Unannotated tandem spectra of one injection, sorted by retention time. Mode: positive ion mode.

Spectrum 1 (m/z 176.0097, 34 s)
main peaks: 86.0033 95.0092 96.0008 104.0164 116.0060. other peaks: 78.0121 81.0153 86.9835 95.9808 96.9991 107.0025 117.9964 118.9465 125.0119.

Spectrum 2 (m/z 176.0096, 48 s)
main peaks: 95.0087 104.0153 116.0039. other peaks: 76.9844 86.0063 87.0955 97.9964 105.0086 107.0007 116.8704 125.0111 126.0018 137.0014 146.0061.

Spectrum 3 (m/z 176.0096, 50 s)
main peaks: 86.0035 86.9897 95.0100 104.0140 116.0052 125.0100. other peaks: 76.9999 94.9325 96.0081 109.9890 112.1178 113.0201 117.9990 146.0093.

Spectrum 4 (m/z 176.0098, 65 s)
main peaks: 86.0023 95.0084 104.0126 116.0096. other peaks: 76.9958 86.9933 95.9997 107.9910 116.9965 146.0065.

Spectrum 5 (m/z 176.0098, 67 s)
main peaks: 95.0103. other peaks: 76.9990 86.0045 86.9950 87.9975 94.9138 104.0132 105.0167 113.0204 116.0068 124.9837 125.0103 146.0090 152.9909.

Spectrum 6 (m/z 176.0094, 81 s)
main peaks: 86.0026 95.0098 104.0164. other peaks: 79.0210 86.9931 95.9973 97.9906 102.9507 103.9911 107.0001 116.0052 120.9663 125.0090 146.0064.

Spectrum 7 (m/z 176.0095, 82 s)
main peaks: 86.0039 95.0097 116.0052. other peaks: 76.9984 86.9939 95.9971 102.9573 104.0120 116.9933 118.9918 125.0034 140.9686 146.0061 156.9857.

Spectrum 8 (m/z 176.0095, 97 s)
main peaks: 95.0094. other peaks: 77.0021 86.0009 95.9965 97.9935 98.9865 104.0153 107.0184 107.9895 116.0092 116.1398 125.0143 133.0555 146.0078.

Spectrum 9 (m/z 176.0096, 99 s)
main peaks: 95.0100 104.0148. other peaks: 78.9988 86.0019 86.9921 95.9211 95.9964 107.0006 112.9887 116.0062 117.0060 118.9532 146.0071 159.0752.

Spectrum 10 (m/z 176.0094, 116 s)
main peaks: 95.0083 104.0155 116.0051. other peaks: 77.9867 86.0047 86.9232 86.9918 95.9198 96.0004 106.9989 107.9781 120.0033 125.0096 146.0063.

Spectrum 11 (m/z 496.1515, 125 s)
main peaks: 151.0759 193.0867 269.0702 313.0589. other peaks: 152.0782 221.0819 239.0900 251.0591 267.0703 287.0841 295.0506 377.1086 473.1068 489.1500.

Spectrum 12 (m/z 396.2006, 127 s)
main peaks: 280.1549 396.2020. other peaks: 130.0652 166.0837 174.0283 191.0948 226.1071 227.0655 280.0927 281.1588 308.1459 316.1232 326.1382 354.8344.

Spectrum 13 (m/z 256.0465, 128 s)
main peaks: 79.0206 151.0748 178.0564 193.0849. other peaks: 123.0789 143.0340 147.0860 150.0712 175.0758 195.0329 209.0483 245.0740 246.0741 251.0629.

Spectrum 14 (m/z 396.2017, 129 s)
main peaks: 280.1513 396.2016. other peaks: 80.0222 94.0646 139.9188 147.0443 166.0853 208.0996 262.1424 281.1544 282.1307 297.0797 313.8989 378.1830.

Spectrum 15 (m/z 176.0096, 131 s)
main peaks: 86.0036 95.0092 116.0071. other peaks: 78.0132 86.9956 89.9805 98.9862 104.0121 117.0034 117.9992 125.0109 134.0191 146.0074 159.1133.

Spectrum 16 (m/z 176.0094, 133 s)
main peaks: 86.0043 95.0088 104.0141 116.0049. other peaks: 76.9963 79.0218 86.9898 96.0015 97.9068 100.9768 107.0007 125.0121 138.9953 146.0057.

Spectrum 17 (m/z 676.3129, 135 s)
main peaks: 676.3156. other peaks: 317.1443 333.1374 361.1321 379.1459 444.2085 445.2065 461.2334 462.2244 515.2457 543.2391 544.2394 658.3102 659.3047.

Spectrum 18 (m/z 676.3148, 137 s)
main peaks: 676.3141. other peaks: 317.1453 333.1354 361.1294 379.1495 444.2079 445.2099 461.2345 462.2196 515.2457 516.2475 543.2388 544.2479 658.3060.

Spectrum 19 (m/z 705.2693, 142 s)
main peaks: 705.2724. other peaks: 160.0063 201.0352 255.0453 260.0565 307.0748 329.0936 332.1182 387.1115 391.0974 473.1667 544.2001 572.1997 573.2002.

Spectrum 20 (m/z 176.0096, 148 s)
main peaks: 86.0030 95.0087 104.0136. other peaks: 74.9726 85.9810 95.9944 102.9506 104.9480 107.0014 116.0035 120.9688 147.1842.

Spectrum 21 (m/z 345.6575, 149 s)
main peaks: 84.0829 91.0551 95.0522 110.0998 115.0076 124.0320 134.8241 176.0674 198.1046 229.0955 255.1213 257.0847 327.2333 345.6570.

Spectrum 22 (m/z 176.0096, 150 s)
main peaks: 95.0089 104.0153. other peaks: 76.9978 77.9911 86.0032 86.9946 95.9998 99.0036 107.9889 109.9844 116.0056 117.9994 125.0112 146.0074.

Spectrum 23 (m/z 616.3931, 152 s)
main peaks: 184.1698 185.1285 283.2029. other peaks: 86.0957 99.0789 100.0396 116.1063 128.1057 168.1030 201.1237 284.2057 334.1999 483.3200 616.3950.

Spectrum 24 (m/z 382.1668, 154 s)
main peaks: 158.0605 188.0713. other peaks: 130.0658 145.0538 159.0659 173.0459 189.0762 216.1021 244.0984 245.1047 364.1509 382.1656.

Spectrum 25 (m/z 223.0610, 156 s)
main peaks: 103.0545 159.0442 163.0410 177.0565 187.0398 188.0492 205.0513 223.0636. other peaks: 105.0430 105.0730 107.0829 107.9535 135.0413 205.1834.

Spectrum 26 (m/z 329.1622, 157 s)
main peaks: 158.0604 188.0717. other peaks: 117.0576 128.0329 130.0644 159.0659 173.0471 178.1352 189.0734 240.0445 245.1011 280.2023 305.9565 329.1579.

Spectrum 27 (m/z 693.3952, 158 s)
main peaks: 194.1164 225.0751 320.1856 396.2029. other peaks: 121.0636 139.0340 195.1205 217.7495 242.1118 243.1318 318.1815 321.1804 361.1797 397.2037.

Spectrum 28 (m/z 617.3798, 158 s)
main peaks: 158.0636 222.1203 283.2065 320.1812. other peaks: 87.1008 152.9862 154.0797 189.0779 206.0822 257.1167 284.2101 321.1792 361.0906 523.6432.

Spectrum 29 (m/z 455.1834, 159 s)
main peaks: 283.0614 325.0733 343.0840. other peaks: 243.0651 255.0654 271.0614 285.0751 287.0912 297.0767 299.0581 310.0476 315.0875 326.0777 344.0892.

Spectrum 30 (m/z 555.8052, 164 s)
main peaks: 224.1652 252.1436 368.1973 377.2045. other peaks: 154.1232 168.1356 191.0174 200.0651 218.0756 243.0913 278.1259 301.0343 319.1751 396.1682.

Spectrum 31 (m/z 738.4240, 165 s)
main peaks: 380.2069 381.2100. other peaks: 139.0370 166.0852 226.1076 264.1581 265.1619 282.1324 292.1521 382.2148.

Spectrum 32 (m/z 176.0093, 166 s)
main peaks: 86.0036 95.0103 104.0128 106.9992 116.0056. other peaks: 76.9948 85.9639 86.9906 89.0305 96.0011 105.0108 109.0001 117.0049 147.0100.

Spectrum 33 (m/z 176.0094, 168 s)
main peaks: 86.0033 95.0090 104.0149 116.0055. other peaks: 76.9990 79.1060 79.9823 86.9933 96.0055 112.8965 125.0114 137.0085 146.0088 164.8741.

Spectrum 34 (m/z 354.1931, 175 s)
main peaks: 109.1001 137.0962 200.0881. other peaks: 87.9690 95.0479 96.0527 119.0836 123.0431 123.0814 155.0684 188.1054 280.1457 291.2359 336.1743.

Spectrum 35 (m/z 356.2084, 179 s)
main peaks: 97.0642 109.1012 125.0571 129.0901 185.0793 338.1949. other peaks: 73.0645 98.0943 124.0747 153.0522 154.1212 157.0831 282.1683 321.1827.

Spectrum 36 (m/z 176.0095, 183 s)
main peaks: 86.0028 95.0094 104.0137. other peaks: 76.9984 85.8641 86.9944 94.9454 94.9859 95.0608 95.9982 116.0053 117.9966 125.0086 146.0063.

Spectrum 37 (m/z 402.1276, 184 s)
main peaks: 297.0772 370.0983 402.1266. other peaks: 265.0482 266.0627 267.0626 282.0510 296.0643 308.0632 311.0905 327.0799 339.0862 342.1051 371.1026.

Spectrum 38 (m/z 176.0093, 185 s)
main peaks: 95.0093 104.0142. other peaks: 76.9943 85.8887 86.0043 87.9965 95.9987 99.0052 105.0142 107.0010 116.0074 117.9986 137.0008 146.0057.

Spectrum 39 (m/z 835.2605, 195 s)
main peaks: 351.0883 835.2659. other peaks: 308.0689 309.0755 323.0920 336.0636 337.0698 352.0908 353.0951 377.1037 453.1567 493.1893 761.1905 762.1953.

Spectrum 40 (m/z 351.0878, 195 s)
main peaks: 252.0836 279.0662 307.0638 308.0707 351.0829. other peaks: 152.9897 224.0756 253.0477 280.0677 290.0594 291.0790 309.0690 323.0949 336.0660.

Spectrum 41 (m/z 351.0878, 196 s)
main peaks: 307.0591 308.0669 351.0865. other peaks: 157.0169 206.0737 209.0669 251.0759 252.0793 279.0707 279.8192 280.0748 309.0776 323.1040 336.0611.

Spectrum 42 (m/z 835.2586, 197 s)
main peaks: 351.0871. other peaks: 308.0721 320.0778 335.0564 336.0627 340.2208 351.0196 352.0924 353.1011 377.1078 391.1078 453.1620 761.1898 819.2406.

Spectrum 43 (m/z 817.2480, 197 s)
main peaks: 351.0894 391.1222 659.1427. other peaks: 89.0596 139.0767 176.1456 259.2167 303.1804 322.3579 365.6727 392.1263 393.1030 427.1439 489.7734.

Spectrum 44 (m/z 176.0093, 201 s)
main peaks: 86.0031 95.0102 104.0153. other peaks: 86.9957 87.9973 96.0009 97.0040 97.9966 106.9999 108.0164 116.0056 125.0115 137.0008 146.0085.

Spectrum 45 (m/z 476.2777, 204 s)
main peaks: 120.0803 190.1591 476.2760. other peaks: 93.0679 98.0971 105.0698 134.0983 146.0949 191.1624 202.1619 204.1778 287.2492 315.2458 343.2433.

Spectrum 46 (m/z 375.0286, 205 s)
main peaks: 286.0035 314.0010 329.0223. other peaks: 202.0209 230.0180 236.0465 237.0503 256.9957 286.9991 301.0236 314.9986 315.9921 330.0309 357.0189.

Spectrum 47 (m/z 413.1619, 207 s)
main peaks: 337.1078 413.1612. other peaks: 269.0440 283.0620 297.0765 309.0791 325.0732 338.1122 352.1301 355.1155 357.1360 365.1025 383.1161 398.1360.

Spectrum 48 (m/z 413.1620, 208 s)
main peaks: 337.1088 413.1617. other peaks: 283.0609 297.0764 309.0764 325.0708 338.1091 352.1261 355.1203 357.1333 365.1044 380.1307 383.1132 398.1355.

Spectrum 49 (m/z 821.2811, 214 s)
main peaks: 411.1437. other peaks: 282.0479 323.0514 335.0842 351.0882 363.0865 375.0583 396.1184 403.0549 411.0290 412.0432 412.1502 503.1216 746.1827.

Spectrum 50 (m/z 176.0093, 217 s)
main peaks: 86.0039 95.0086. other peaks: 77.9885 86.9940 95.9987 104.0120 105.0133 116.0046 117.0044 118.0040 125.0103 137.0031 146.0073 147.0066.

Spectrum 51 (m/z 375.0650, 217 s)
main peaks: 285.0132 289.0117 303.0247 314.0144 317.0037 331.0188 332.0256 360.0218. other peaks: 286.0223 302.0020 304.0250 315.0186 342.0157 345.0178.

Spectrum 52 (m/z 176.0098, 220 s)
main peaks: 86.0027 95.0096 104.0121 116.0059. other peaks: 77.9794 78.9876 86.9920 95.9995 97.0079 107.0017 118.9937 125.0101 141.8354 146.0067.

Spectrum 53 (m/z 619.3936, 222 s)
main peaks: 172.1336 200.1292 343.2255 371.2203. other peaks: 72.0801 144.1019 201.1328 272.1489 344.2266 372.2187 471.2777 542.3455 570.3423 602.3646.

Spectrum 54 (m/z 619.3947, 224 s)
main peaks: 72.0793 172.1336 200.1289 301.1844 343.2249. other peaks: 144.1024 172.0934 272.1512 302.1883 344.2253 371.2196 471.2740 542.3513 602.3830.

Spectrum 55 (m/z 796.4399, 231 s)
main peaks: 796.4457. other peaks: 212.0900 294.1319 312.1447 321.1406 363.1914 411.2122 412.2186 483.2350 484.2367 534.2828 582.3057 583.3083 606.3362.

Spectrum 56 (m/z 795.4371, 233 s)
main peaks: 483.2323 795.4403. other peaks: 194.0782 212.0871 222.1058 294.1289 312.1456 321.1458 363.1853 393.2074 411.2062 484.2492 534.2861 582.3000.

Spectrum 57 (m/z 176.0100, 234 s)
main peaks: 86.0031 86.9960 95.0092 95.9984 104.0142 116.0064 125.0120. other peaks: 76.9961 87.9903 95.9741 102.9665 107.0000 118.9935 138.9702.

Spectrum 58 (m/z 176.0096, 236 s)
main peaks: 95.0086 104.0155 116.0072. other peaks: 76.9983 86.0013 96.0066 106.9990 108.0135 113.8701 118.9332 120.9174 125.0103 126.0113 146.0074.

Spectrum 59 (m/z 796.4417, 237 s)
main peaks: 312.1419 796.4447. other peaks: 222.1128 240.1217 313.1475 335.1602 407.2166 408.2223 411.2095 412.2224 511.2638 534.2775 610.3347 611.3380.

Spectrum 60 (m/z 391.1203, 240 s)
main peaks: 391.1187. other peaks: 277.0872 304.0702 305.0808 319.0980 320.1049 329.0874 331.1038 332.0610 333.0760 347.0914 348.0990 361.0708 376.0969.

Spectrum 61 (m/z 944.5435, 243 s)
main peaks: 144.1023 172.0972 172.1326 272.1488 343.2236 514.3148. other peaks: 154.1226 344.2243 371.2191 443.2390 515.3084 542.3110 713.4381 944.5404.

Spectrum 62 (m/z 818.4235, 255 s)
main peaks: 818.4270. other peaks: 311.1461 312.1509 365.1972 415.1944 416.2036 425.2185 426.2212 529.2651 530.2623 539.2852 540.2914 653.3591 654.3609.

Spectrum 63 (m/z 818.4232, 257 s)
main peaks: 818.4281. other peaks: 197.0776 311.1480 365.1952 415.1904 425.2161 426.2210 529.2652 530.2750 539.2845 540.2903 643.3285 653.3528 654.3582.

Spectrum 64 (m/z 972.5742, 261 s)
main peaks: 172.1341 200.1284 343.2235. other peaks: 72.0792 144.1003 154.1230 172.1044 173.1359 272.1533 344.2238 371.2194 542.3460 713.4362 972.5713.

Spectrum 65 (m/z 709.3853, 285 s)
main peaks: 129.0896 157.0864 271.1543. other peaks: 79.0205 87.0791 115.0730 135.0849 158.0864 173.1549 270.9101 295.0468 343.2097 385.2198 487.1422.

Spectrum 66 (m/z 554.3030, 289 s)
main peaks: 554.3057. other peaks: 93.0507 197.0828 226.0500 255.2590 282.0562 285.0068 311.1458 379.2083 419.2387 425.2133 464.2250 494.2937 544.4268.

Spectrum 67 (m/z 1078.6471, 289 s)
main peaks: 129.0906 157.0866 271.1527 548.3402. other peaks: 130.0923 153.0521 158.0914 272.1616 385.2218 386.2327 549.3441 553.3065 668.7884 763.4709.

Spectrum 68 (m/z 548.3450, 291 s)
main peaks: 129.0912 157.0853. other peaks: 73.0558 122.1026 158.0857 172.1086 183.1374 264.9072 271.1548 385.2046 443.2576 444.3870 512.4790 540.2238.

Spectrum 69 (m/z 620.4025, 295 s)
main peaks: 87.0801 147.1006 173.1537 229.1436 261.1701 343.2119 375.2419. other peaks: 97.0648 98.0673 119.1081 174.1541 230.1473 344.2207 457.2788.

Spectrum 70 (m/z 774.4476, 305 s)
main peaks: 391.2102 774.4495. other peaks: 207.0986 208.0990 221.1151 225.1128 392.2160 393.2161 405.2251 406.2317 575.3232 576.3278 589.3369 590.3453.

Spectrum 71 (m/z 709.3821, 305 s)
main peaks: 79.0208 129.0898 157.0868 271.1562. other peaks: 115.0694 129.0715 144.1053 158.0934 183.1151 257.1430 348.2098 385.2261 684.8829 694.2463.

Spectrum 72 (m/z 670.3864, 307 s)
main peaks: 670.3870. other peaks: 197.0761 311.1476 312.1511 382.2283 425.2132 426.2158 496.2960 539.2863.

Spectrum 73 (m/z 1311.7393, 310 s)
main peaks: 667.3672 668.3709. other peaks: 129.0906 157.0837 271.1510 311.1461 379.2081 425.2148 493.2792 669.3754 670.3875 671.3936.

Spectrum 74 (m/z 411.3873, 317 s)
main peaks: 109.1034 163.9136 186.2232 268.2919 273.1017 275.3146 295.0582 303.1043 363.0894 377.3799. other peaks: 89.0602 352.3266 383.1434.

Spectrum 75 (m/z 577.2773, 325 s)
main peaks: 144.1026 172.0988 172.1313 371.1515 379.1784. other peaks: 145.1012 200.1284 218.0333 220.0291 228.0403 315.1935 343.2227 477.7239 563.2894.

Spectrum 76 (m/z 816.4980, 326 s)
main peaks: 816.4995. other peaks: 207.0984 221.1142 222.1138 235.1265 405.2235 406.2362 419.2451 420.2449 421.2516 433.2585 603.3483 617.3710 618.3718.

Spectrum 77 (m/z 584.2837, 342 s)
main peaks: 144.1019 154.1276 172.1327 299.1278 343.2237 385.6877. other peaks: 172.0990 218.0302 220.0271 345.0917 371.2191 399.1872 445.1609 584.2903.

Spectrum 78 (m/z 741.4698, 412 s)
main peaks: 439.2092 495.2735 496.2738 551.3367 607.3995 663.4618 664.4666. other peaks: 251.0494 327.0821 383.1454 384.1479 440.2111 552.3470 608.4019.

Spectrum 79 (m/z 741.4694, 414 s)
main peaks: 383.1426 439.2085 495.2722 496.2738 551.3331 607.4054 608.4042 663.4702. other peaks: 327.0802 384.1481 440.2148 552.3405 664.4660 685.4468.

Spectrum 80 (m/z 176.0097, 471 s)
main peaks: 86.0033 95.0086 104.0144. other peaks: 76.9986 77.9872 86.9924 95.9987 97.0052 105.0124 107.0006 116.0042 116.9972 125.0101 146.0070.

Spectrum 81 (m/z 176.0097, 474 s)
main peaks: 86.0038 95.0090 104.0144 116.0057. other peaks: 76.9971 77.9882 86.9938 95.9990 107.0011 107.9900 109.9886 118.0024 125.0106 146.0081.

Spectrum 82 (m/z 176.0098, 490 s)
main peaks: 86.0042 95.0100 104.0140 116.0063. other peaks: 74.9784 85.9836 86.9936 95.9993 96.9875 109.9877 112.0093 125.0116 146.0034 173.8015.

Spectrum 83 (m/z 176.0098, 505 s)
main peaks: 95.0091 104.0154. other peaks: 86.0040 87.0086 88.0041 95.9977 102.9504 104.9100 106.9844 106.9990 110.9881 116.0059 125.0124.

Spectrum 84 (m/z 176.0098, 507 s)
main peaks: 95.0097 104.0145 116.0088 125.0116. other peaks: 86.0025 104.1099 106.9893 107.1068 117.9961 124.9145 138.9763.

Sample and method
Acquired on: Maxis II HD Bruker q-TOF
Preparation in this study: Pooled pure compounds per plate column, analysed by LC-ESI-MS/MS on a Maxis II HD Bruker q-TOF in positive mode with one LC method.
Material: 8-hydroxy-3-methyl-1-oxo-3,4-dihydroisochromene-5-carboxylic acid
Run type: standard
Title: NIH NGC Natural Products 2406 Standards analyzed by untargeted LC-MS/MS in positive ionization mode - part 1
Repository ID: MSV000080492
